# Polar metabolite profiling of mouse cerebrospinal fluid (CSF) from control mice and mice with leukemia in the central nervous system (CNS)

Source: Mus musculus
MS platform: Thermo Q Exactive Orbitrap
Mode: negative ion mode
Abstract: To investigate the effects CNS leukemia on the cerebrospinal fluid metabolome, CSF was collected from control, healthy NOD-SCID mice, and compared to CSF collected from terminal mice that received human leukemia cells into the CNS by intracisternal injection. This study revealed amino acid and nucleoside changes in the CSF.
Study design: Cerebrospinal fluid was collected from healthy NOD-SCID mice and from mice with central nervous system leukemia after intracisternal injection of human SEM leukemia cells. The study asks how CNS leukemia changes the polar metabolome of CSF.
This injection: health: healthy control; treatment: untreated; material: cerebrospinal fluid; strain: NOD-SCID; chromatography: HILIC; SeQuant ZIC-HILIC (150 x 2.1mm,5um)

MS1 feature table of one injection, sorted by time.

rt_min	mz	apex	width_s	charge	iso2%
2.69	153.031	4.0e5	56	-	-
2.71	646.988	9.8e5	32	-	-
2.72	220.019	3.5e6	74	-	-
2.72	129.019	3.0e6	32	1	-
2.72	477.008	7.3e5	22	1	15
2.72	355.031	6.9e5	17	-	-
2.72	181.062	6.0e5	56	-	-
2.72	118.030	4.7e5	35	-	-
2.72	254.031	4.2e5	13	-	-
2.72	143.071	4.1e5	51	-	-
2.72	426.956	3.9e5	17	1	-
2.72	219.176	3.8e5	75	-	-
2.74	124.040	9.8e5	115	-	-
2.74	142.051	4.8e5	104	-	-
2.74	447.004	3.9e5	31	-	-
2.77	166.054	1.0e6	113	-	-
2.77	179.000	9.2e5	11	-	-
2.77	98.025	8.5e5	32	-	-
2.77	179.056	8.3e5	16	-	-
2.77	131.071	7.0e5	35	-	-
2.77	180.996	6.4e5	75	-	-
2.80	144.030	4.0e5	64	-	-
2.82	197.009	1.6e6	16	1	-
2.82	154.999	1.5e6	14	1	-
2.85	109.041	1.3e6	108	-	-
2.85	261.937	1.1e6	14	-	-
2.85	295.010	1.1e6	16	-	-
2.85	193.062	7.0e5	30	-	-
2.85	148.040	5.2e5	13	-	-
2.87	549.951	7.1e5	22	-	-
2.88	161.989	3.9e6	62	-	-
2.88	136.994	1.9e6	78	-	-
2.88	413.943	1.9e6	21	1	11
2.88	126.012	6.1e5	13	-	-
2.88	265.036	5.7e5	24	-	-
2.88	289.057	4.8e5	35	-	-
2.88	84.009	4.5e5	82	-	-
2.88	174.997	4.0e5	46	-	-
2.90	364.062	1.6e6	32	-	-
2.90	115.040	3.0e6	22	1	-
